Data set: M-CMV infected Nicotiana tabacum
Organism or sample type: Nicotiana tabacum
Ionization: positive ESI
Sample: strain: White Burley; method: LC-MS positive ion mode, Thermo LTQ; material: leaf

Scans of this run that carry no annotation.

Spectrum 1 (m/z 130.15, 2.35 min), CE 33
73.90 : 2%
130.11 : 100%

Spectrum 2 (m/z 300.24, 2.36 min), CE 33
102.00 : 3%
123.00 : 4%
193.26 : 100%
216.12 : 7%
234.09 : 5%
283.25 : 2%

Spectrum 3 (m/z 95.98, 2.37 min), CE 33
94.92 : 93%
95.91 : 100%

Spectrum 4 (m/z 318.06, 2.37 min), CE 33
120.97 : 5%
179.02 : 4%
180.10 : 6%
187.04 : 17%
205.05 : 76%
229.16 : 32%
247.09 : 57%
258.31 : 2%
265.18 : 100%
282.90 : 3%
300.06 : 6%
300.92 : 65%

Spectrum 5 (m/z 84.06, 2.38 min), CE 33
83.00 : 4%
83.98 : 100%

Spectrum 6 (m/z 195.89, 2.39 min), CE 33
163.14 : 12%
163.96 : 100%
177.09 : 4%
178.01 : 4%
179.00 : 2%
181.76 : 5%

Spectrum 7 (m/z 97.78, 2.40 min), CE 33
54.95 : 2%
68.82 : 2%
97.88 : 100%

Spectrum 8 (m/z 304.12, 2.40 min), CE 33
199.11 : 18%
285.50 : 4%
286.27 : 12%
286.98 : 100%

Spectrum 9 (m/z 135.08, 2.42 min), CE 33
72.93 : 2%
88.89 : 100%
106.92 : 4%
115.95 : 2%
116.95 : 4%
135.05 : 31%

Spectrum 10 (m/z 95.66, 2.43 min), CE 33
66.94 : 1%
92.98 : 1%
95.80 : 100%

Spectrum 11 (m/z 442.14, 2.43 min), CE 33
159.04 : 3%
163.13 : 20%
202.18 : 3%
216.13 : 25%
234.28 : 7%
284.20 : 4%
291.30 : 6%
315.06 : 3%
334.78 : 100%
335.53 : 42%
348.17 : 3%
375.94 : 3%
424.36 : 5%

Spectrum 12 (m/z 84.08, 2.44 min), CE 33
83.86 : 100%

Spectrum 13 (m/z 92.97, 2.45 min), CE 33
60.90 : 1%
64.02 : 1%
75.00 : 1%
92.94 : 100%

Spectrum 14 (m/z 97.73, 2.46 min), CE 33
54.93 : 2%
68.93 : 3%
97.95 : 100%

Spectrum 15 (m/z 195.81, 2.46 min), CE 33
162.95 : 12%
163.86 : 100%
177.07 : 6%
178.10 : 4%
179.02 : 3%
181.59 : 5%

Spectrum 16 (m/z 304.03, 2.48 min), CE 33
199.15 : 20%
225.14 : 5%
285.51 : 3%
286.84 : 100%

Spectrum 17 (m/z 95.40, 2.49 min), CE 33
62.90 : 100%
78.92 : 67%

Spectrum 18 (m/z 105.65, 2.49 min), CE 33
72.93 : 3%
85.02 : 1%
86.93 : 3%
87.91 : 5%
88.99 : 2%
105.93 : 100%

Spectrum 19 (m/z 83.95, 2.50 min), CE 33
55.01 : 1%
83.82 : 100%

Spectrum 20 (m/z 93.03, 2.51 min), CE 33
57.08 : 1%
74.10 : 1%
74.88 : 2%
90.91 : 1%
92.86 : 100%

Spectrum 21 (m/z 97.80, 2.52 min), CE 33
54.94 : 2%
68.85 : 3%
78.97 : 1%
97.94 : 100%

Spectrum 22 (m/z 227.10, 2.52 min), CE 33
114.01 : 100%

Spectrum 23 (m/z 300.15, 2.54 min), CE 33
283.11 : 100%

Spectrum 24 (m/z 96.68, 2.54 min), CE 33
54.92 : 1%
68.98 : 1%
97.00 : 100%

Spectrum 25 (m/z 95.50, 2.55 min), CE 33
94.95 : 100%

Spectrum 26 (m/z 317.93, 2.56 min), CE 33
120.92 : 3%
138.87 : 100%
180.17 : 5%
299.99 : 8%
300.92 : 38%

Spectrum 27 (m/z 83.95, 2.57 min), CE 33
83.88 : 100%

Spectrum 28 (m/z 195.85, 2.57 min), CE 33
163.06 : 16%
163.85 : 100%
177.06 : 4%
178.02 : 5%
179.05 : 2%
181.89 : 5%

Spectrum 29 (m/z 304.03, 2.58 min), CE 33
111.05 : 3%
199.09 : 24%
286.32 : 32%
287.00 : 100%

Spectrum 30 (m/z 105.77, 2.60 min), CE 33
59.90 : 3%
72.91 : 2%
87.78 : 5%
88.92 : 2%
105.91 : 100%

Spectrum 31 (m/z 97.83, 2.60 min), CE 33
54.98 : 1%
68.78 : 2%
97.92 : 100%

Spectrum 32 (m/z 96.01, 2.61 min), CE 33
94.94 : 87%
95.86 : 100%

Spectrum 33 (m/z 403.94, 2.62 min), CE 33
180.01 : 4%
207.10 : 24%
224.99 : 100%
386.78 : 3%

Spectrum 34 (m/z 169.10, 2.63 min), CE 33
151.01 : 100%

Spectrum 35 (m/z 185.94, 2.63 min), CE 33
110.01 : 49%
110.96 : 4%
139.02 : 4%
156.92 : 8%
158.15 : 2%
167.03 : 31%
168.36 : 18%
169.07 : 100%

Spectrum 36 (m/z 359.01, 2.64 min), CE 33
190.25 : 15%
191.09 : 100%

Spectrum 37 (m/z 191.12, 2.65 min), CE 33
115.09 : 2%
118.98 : 4%
120.87 : 3%
132.90 : 5%
134.81 : 2%
149.01 : 4%
155.12 : 2%
158.00 : 3%
160.95 : 14%
162.01 : 3%
162.87 : 2%
164.03 : 2%
172.08 : 16%
173.03 : 100%
173.97 : 13%

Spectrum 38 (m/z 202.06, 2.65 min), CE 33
105.12 : 7%
112.29 : 9%
130.99 : 16%
133.06 : 8%
141.23 : 12%
143.05 : 11%
145.06 : 16%
146.47 : 11%
155.06 : 43%
156.15 : 20%
157.02 : 11%
158.07 : 10%
159.14 : 26%
161.08 : 10%
166.04 : 8%
169.05 : 10%
173.05 : 24%
174.08 : 24%
175.10 : 22%
183.09 : 100%
183.94 : 64%
185.10 : 81%

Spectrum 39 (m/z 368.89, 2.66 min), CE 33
109.95 : 5%
185.08 : 100%

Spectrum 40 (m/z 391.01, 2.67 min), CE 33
207.03 : 100%

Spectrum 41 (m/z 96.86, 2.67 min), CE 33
68.88 : 1%
96.89 : 100%

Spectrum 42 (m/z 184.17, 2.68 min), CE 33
108.92 : 18%
109.95 : 100%
138.97 : 2%
156.67 : 3%
165.93 : 6%
167.10 : 34%

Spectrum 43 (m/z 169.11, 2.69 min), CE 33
141.10 : 3%
149.93 : 17%
150.97 : 100%

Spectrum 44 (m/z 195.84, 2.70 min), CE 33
163.04 : 14%
163.83 : 100%
177.15 : 5%
178.11 : 5%
181.70 : 5%

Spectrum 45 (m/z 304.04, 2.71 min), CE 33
198.96 : 18%
271.06 : 5%
285.47 : 4%
286.90 : 100%

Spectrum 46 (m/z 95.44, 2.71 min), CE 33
93.93 : 100%

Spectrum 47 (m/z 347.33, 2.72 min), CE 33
311.29 : 12%
312.33 : 3%
328.51 : 15%
329.37 : 100%
330.32 : 23%

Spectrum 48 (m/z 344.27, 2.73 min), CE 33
327.27 : 100%

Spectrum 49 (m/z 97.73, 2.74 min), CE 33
68.91 : 2%
97.95 : 100%

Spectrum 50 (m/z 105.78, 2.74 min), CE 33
59.89 : 2%
72.82 : 3%
86.92 : 3%
87.95 : 6%
89.01 : 3%
105.91 : 100%

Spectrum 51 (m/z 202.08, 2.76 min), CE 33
154.09 : 6%
154.91 : 25%
155.90 : 100%
157.03 : 3%
184.01 : 4%
184.95 : 11%

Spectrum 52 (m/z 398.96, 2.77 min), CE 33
153.92 : 13%
200.02 : 100%

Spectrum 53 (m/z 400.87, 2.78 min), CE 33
153.89 : 11%
154.97 : 7%
155.94 : 3%
200.03 : 100%
201.08 : 88%
202.04 : 15%

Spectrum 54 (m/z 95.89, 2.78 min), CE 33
94.82 : 100%
95.93 : 68%

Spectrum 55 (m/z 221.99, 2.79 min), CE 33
118.98 : 8%
123.00 : 9%
137.91 : 5%
147.09 : 6%
153.20 : 6%
161.15 : 11%
163.12 : 12%
165.21 : 8%
171.23 : 9%
175.25 : 11%
176.21 : 7%
177.15 : 25%
178.08 : 21%
178.99 : 12%
190.17 : 14%
190.88 : 6%
193.26 : 14%
194.14 : 7%
203.08 : 41%
204.15 : 100%
205.13 : 34%
206.42 : 12%

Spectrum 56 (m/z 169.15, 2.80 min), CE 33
141.00 : 9%
150.01 : 36%
151.03 : 100%
151.91 : 30%

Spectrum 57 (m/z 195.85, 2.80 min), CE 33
88.95 : 2%
133.06 : 2%
134.13 : 2%
135.07 : 4%
149.06 : 3%
149.93 : 3%
150.93 : 3%
152.97 : 4%
163.12 : 54%
163.94 : 100%
167.14 : 7%
168.06 : 2%
176.98 : 70%
177.96 : 31%
179.07 : 6%
181.86 : 6%

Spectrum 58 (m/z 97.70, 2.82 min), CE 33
54.89 : 2%
68.87 : 2%
97.97 : 100%

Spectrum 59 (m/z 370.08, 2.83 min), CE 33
177.04 : 4%
335.11 : 100%
352.45 : 4%
353.19 : 9%

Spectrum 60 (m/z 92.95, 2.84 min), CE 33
60.98 : 1%
64.01 : 1%
74.62 : 1%
92.96 : 100%

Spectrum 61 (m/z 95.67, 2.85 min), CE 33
94.89 : 80%
95.83 : 100%

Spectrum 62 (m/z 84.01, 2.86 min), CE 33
55.04 : 1%
83.82 : 100%

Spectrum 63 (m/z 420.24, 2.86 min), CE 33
126.88 : 3%
132.85 : 6%
144.99 : 9%
157.05 : 4%
162.78 : 6%
174.97 : 5%
187.07 : 5%
198.92 : 2%
205.08 : 12%
217.01 : 12%
222.98 : 4%
234.94 : 5%
241.13 : 11%
252.28 : 3%
252.95 : 15%
258.99 : 42%
270.89 : 22%
277.08 : 14%
288.23 : 5%
295.00 : 100%
384.64 : 4%
402.79 : 4%
